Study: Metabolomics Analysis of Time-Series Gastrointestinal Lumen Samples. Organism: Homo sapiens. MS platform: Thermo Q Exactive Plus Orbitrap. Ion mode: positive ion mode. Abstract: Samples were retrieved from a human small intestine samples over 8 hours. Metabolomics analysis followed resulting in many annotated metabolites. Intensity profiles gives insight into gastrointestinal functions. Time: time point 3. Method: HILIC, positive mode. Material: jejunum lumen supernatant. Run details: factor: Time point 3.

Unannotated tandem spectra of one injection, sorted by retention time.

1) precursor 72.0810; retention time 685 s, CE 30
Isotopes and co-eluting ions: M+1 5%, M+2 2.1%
WEAK [≤ 5 %]: 55.0547
VERY STRONG [> 60 %]: 72.0810

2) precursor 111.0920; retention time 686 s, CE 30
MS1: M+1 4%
MEDIUM [5–25 %]: 70.0654
VERY STRONG [> 60 %]: 111.0920

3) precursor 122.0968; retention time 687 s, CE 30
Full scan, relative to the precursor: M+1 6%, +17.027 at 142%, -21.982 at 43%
WEAK [≤ 5 %]: 94.0652
VERY STRONG [> 60 %]: 122.0967

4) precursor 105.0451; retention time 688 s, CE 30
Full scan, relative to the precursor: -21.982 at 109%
VERY STRONG [> 60 %]: 57.4003, 76.5253, 92.0030, 96.1869

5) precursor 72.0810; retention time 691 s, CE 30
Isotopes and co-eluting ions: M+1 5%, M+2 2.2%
WEAK [≤ 5 %]: 55.0547
VERY STRONG [> 60 %]: 72.0810

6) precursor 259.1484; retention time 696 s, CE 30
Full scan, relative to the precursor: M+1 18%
MEDIUM [5–25 %]: 201.9608
STRONG [25–60 %]: 197.8922
VERY STRONG [> 60 %]: 215.9029, 253.8815

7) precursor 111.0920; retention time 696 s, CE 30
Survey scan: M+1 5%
MEDIUM [5–25 %]: 70.0653
VERY STRONG [> 60 %]: 111.0919

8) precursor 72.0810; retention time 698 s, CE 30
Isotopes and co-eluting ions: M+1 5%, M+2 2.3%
WEAK [≤ 5 %]: 55.0547
VERY STRONG [> 60 %]: 72.0810

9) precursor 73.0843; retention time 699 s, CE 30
VERY STRONG [> 60 %]: 73.0843

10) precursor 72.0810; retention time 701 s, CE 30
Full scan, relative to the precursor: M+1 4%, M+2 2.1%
WEAK [≤ 5 %]: 55.0547
VERY STRONG [> 60 %]: 72.0810

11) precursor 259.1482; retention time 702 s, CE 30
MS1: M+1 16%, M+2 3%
MEDIUM [5–25 %]: 59.8216, 143.7142, 239.6720
STRONG [25–60 %]: 197.8913
VERY STRONG [> 60 %]: 215.9017, 253.8804

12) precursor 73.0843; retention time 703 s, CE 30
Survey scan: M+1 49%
VERY STRONG [> 60 %]: 73.0843

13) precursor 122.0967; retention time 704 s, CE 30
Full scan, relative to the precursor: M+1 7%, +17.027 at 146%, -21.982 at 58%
WEAK [≤ 5 %]: 79.0544
VERY STRONG [> 60 %]: 122.0968

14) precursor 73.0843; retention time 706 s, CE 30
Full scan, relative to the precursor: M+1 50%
VERY STRONG [> 60 %]: 73.0843

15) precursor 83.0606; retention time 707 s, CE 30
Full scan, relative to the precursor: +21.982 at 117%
WEAK [≤ 5 %]: 55.0546
VERY STRONG [> 60 %]: 83.0606

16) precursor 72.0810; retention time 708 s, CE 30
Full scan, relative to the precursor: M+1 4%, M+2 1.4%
WEAK [≤ 5 %]: 55.0545
VERY STRONG [> 60 %]: 72.0810

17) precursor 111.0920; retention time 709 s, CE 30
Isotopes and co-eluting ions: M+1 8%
MEDIUM [5–25 %]: 70.0654
VERY STRONG [> 60 %]: 111.0920

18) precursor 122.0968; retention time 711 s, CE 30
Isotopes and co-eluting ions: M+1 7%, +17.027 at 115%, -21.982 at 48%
WEAK [≤ 5 %]: 94.0652
VERY STRONG [> 60 %]: 122.0968

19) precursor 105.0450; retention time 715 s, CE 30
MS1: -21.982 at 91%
VERY STRONG [> 60 %]: 69.1513, 80.2325, 92.2434, 99.6883

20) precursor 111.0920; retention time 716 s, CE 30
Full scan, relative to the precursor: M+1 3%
MEDIUM [5–25 %]: 70.0654
VERY STRONG [> 60 %]: 111.0920

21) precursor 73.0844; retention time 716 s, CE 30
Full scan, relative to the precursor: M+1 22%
VERY STRONG [> 60 %]: 73.0843

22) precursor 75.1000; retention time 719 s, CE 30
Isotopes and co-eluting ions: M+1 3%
VERY STRONG [> 60 %]: 75.1000

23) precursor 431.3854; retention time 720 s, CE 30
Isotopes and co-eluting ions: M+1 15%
VERY STRONG [> 60 %]: 51.0329, 95.0852, 95.1738

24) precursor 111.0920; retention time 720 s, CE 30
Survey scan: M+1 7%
MEDIUM [5–25 %]: 70.0654
VERY STRONG [> 60 %]: 111.0920

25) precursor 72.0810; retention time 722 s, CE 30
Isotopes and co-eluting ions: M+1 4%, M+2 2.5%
WEAK [≤ 5 %]: 55.0547
VERY STRONG [> 60 %]: 72.0810

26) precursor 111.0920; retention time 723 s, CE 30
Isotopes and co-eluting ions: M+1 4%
MEDIUM [5–25 %]: 70.0654
VERY STRONG [> 60 %]: 111.0920

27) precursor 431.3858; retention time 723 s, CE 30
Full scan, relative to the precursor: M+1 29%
VERY STRONG [> 60 %]: 71.8888, 179.6533, 346.2564, 368.7979

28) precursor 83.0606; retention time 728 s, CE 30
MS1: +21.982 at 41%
WEAK [≤ 5 %]: 56.0498
VERY STRONG [> 60 %]: 83.0606

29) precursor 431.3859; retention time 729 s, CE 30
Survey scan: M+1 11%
VERY STRONG [> 60 %]: 50.8481, 52.9395, 59.2798, 87.7962, 297.7021, 379.2571

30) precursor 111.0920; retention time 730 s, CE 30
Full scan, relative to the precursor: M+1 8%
MEDIUM [5–25 %]: 70.0653
VERY STRONG [> 60 %]: 111.0920

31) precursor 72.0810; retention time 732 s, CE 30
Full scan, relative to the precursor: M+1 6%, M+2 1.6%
WEAK [≤ 5 %]: 55.0546
VERY STRONG [> 60 %]: 72.0810

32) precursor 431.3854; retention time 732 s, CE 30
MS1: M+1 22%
VERY STRONG [> 60 %]: 57.0466, 72.6565, 334.3791

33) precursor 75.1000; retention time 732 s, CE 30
WEAK [≤ 5 %]: 64.9209
VERY STRONG [> 60 %]: 75.0999

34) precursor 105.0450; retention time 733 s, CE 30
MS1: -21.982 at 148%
VERY STRONG [> 60 %]: 76.4538

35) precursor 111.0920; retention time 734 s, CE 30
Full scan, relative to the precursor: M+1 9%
MEDIUM [5–25 %]: 70.0654
VERY STRONG [> 60 %]: 111.0920

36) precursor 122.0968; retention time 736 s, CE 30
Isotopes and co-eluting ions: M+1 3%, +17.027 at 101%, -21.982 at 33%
WEAK [≤ 5 %]: 79.0546
VERY STRONG [> 60 %]: 122.0968

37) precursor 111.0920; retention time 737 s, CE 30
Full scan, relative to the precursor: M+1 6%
MEDIUM [5–25 %]: 70.0654
VERY STRONG [> 60 %]: 111.0920

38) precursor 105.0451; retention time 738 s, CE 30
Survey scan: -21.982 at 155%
VERY STRONG [> 60 %]: 52.6037, 65.3732, 68.4266, 79.6942

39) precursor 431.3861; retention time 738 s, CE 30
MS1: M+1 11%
VERY STRONG [> 60 %]: 58.6563, 61.0710, 80.9480, 87.2266, 113.9947, 121.2678, 208.7075, 252.5084, 349.4689

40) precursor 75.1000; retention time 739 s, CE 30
VERY STRONG [> 60 %]: 75.0999

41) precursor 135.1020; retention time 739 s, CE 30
VERY STRONG [> 60 %]: 68.9824

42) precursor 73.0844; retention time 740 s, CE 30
WEAK [≤ 5 %]: 71.5640
VERY STRONG [> 60 %]: 73.0843

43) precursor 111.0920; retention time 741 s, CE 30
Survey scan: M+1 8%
MEDIUM [5–25 %]: 70.0654
VERY STRONG [> 60 %]: 111.0920

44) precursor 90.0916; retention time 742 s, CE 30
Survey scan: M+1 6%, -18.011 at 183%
VERY STRONG [> 60 %]: 69.1030, 90.0914

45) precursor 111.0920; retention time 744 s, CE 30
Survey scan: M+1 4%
MEDIUM [5–25 %]: 70.0654
VERY STRONG [> 60 %]: 111.0920

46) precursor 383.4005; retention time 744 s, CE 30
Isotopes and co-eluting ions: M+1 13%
VERY STRONG [> 60 %]: 50.5931, 58.4947, 88.1974, 133.1629, 158.5580, 206.7318

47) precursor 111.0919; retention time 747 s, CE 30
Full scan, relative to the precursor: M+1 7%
MEDIUM [5–25 %]: 70.0653
VERY STRONG [> 60 %]: 111.0920

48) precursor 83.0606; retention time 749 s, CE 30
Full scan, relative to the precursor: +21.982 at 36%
WEAK [≤ 5 %]: 56.0500
VERY STRONG [> 60 %]: 83.0606

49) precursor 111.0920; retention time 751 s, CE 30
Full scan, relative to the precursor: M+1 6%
MEDIUM [5–25 %]: 70.0654
VERY STRONG [> 60 %]: 111.0920

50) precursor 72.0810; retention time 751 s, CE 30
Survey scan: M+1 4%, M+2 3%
WEAK [≤ 5 %]: 55.0547
VERY STRONG [> 60 %]: 72.0810

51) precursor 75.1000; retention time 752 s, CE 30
VERY STRONG [> 60 %]: 75.0999

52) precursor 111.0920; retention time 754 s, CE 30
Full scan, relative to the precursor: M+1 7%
MEDIUM [5–25 %]: 70.0653
VERY STRONG [> 60 %]: 111.0920

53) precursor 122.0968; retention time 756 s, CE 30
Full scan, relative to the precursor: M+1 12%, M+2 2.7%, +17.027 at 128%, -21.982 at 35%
WEAK [≤ 5 %]: 79.0546
VERY STRONG [> 60 %]: 122.0968

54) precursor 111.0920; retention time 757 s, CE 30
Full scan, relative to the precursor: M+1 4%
MEDIUM [5–25 %]: 70.0654
VERY STRONG [> 60 %]: 111.0920

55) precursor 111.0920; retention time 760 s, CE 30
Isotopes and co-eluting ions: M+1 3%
MEDIUM [5–25 %]: 70.0654
VERY STRONG [> 60 %]: 111.0920

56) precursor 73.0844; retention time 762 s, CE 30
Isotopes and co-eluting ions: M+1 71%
VERY STRONG [> 60 %]: 73.0843

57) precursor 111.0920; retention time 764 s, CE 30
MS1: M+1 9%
MEDIUM [5–25 %]: 70.0654
VERY STRONG [> 60 %]: 111.0920

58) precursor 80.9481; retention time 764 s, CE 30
STRONG [25–60 %]: 79.0542
VERY STRONG [> 60 %]: 80.9481

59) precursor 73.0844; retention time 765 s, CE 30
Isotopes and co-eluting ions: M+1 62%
WEAK [≤ 5 %]: 56.0583
VERY STRONG [> 60 %]: 73.0843

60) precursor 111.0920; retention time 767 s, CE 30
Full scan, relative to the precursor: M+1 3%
MEDIUM [5–25 %]: 70.0654
VERY STRONG [> 60 %]: 111.0920

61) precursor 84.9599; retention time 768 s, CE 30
MEDIUM [5–25 %]: 54.4952, 68.5163, 70.1456, 82.3375
VERY STRONG [> 60 %]: 56.9652, 84.9600

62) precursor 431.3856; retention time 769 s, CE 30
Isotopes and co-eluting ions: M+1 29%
VERY STRONG [> 60 %]: 81.0707, 232.9819, 266.2740, 346.2357

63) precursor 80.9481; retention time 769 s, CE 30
MEDIUM [5–25 %]: 73.9965
VERY STRONG [> 60 %]: 80.9481
